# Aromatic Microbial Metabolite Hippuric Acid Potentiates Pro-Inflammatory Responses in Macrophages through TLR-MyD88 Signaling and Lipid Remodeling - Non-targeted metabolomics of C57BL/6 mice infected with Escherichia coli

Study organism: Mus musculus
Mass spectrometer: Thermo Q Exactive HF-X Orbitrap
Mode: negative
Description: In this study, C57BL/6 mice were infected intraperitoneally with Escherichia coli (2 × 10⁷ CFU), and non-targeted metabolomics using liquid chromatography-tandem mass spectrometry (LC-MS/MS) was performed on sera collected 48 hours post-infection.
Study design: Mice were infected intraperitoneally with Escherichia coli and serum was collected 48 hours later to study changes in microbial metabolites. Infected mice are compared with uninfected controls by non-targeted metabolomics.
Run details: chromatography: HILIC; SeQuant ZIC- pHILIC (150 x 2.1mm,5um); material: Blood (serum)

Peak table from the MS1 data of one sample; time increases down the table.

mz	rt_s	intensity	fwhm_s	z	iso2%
250.948	1150	1.6e5	45	-	-
390.891	1150	1.4e5	26	-	-
86.975	1152	4.3e5	39	-	-
94.990	1152	1.1e5	18	-	-
356.908	1152	9.9e4	27	-	-
194.910	1152	9.8e4	15	-	-
115.076	1153	4.6e6	23	-	-
129.092	1153	2.3e6	9	-	-
171.139	1153	1.5e6	10	-	-
78.959	1153	3.4e5	15	-	-
174.947	1153	2.0e5	53	-	-
143.108	1154	4.3e6	13	-	-
297.153	1154	2.6e5	17	-	-
412.873	1154	1.1e5	22	-	-
325.184	1156	9.0e5	16	1	7
311.169	1156	8.5e5	17	1	-
235.121	1156	2.6e5	16	1	-
208.098	1156	2.4e5	14	-	-
90.010	1156	1.3e5	11	-	-
293.180	1156	1.1e5	15	-	-
408.027	1156	9.5e4	22	-	-
121.029	1157	3.9e6	9	-	-
115.040	1157	7.4e5	11	-	-
164.116	1157	6.9e5	6	-	-
112.986	1157	6.9e5	55	-	-
76.970	1157	4.1e5	24	-	-
258.913	1157	2.4e5	29	-	-
328.925	1157	1.9e5	45	-	-
122.967	1158	2.7e5	110	-	-
248.973	1159	2.2e5	16	-	-
228.932	1160	2.8e5	23	-	-
239.872	1160	9.4e4	79	-	-
115.076	1161	5.3e6	7	-	-
129.092	1161	2.7e6	9	-	-
76.970	1161	4.5e5	5	-	-
166.957	1161	1.6e5	120	-	-
157.123	1162	5.1e6	11	-	-
143.108	1162	5.1e6	10	-	-
73.029	1162	2.7e6	21	-	-
172.958	1162	2.7e6	65	-	-
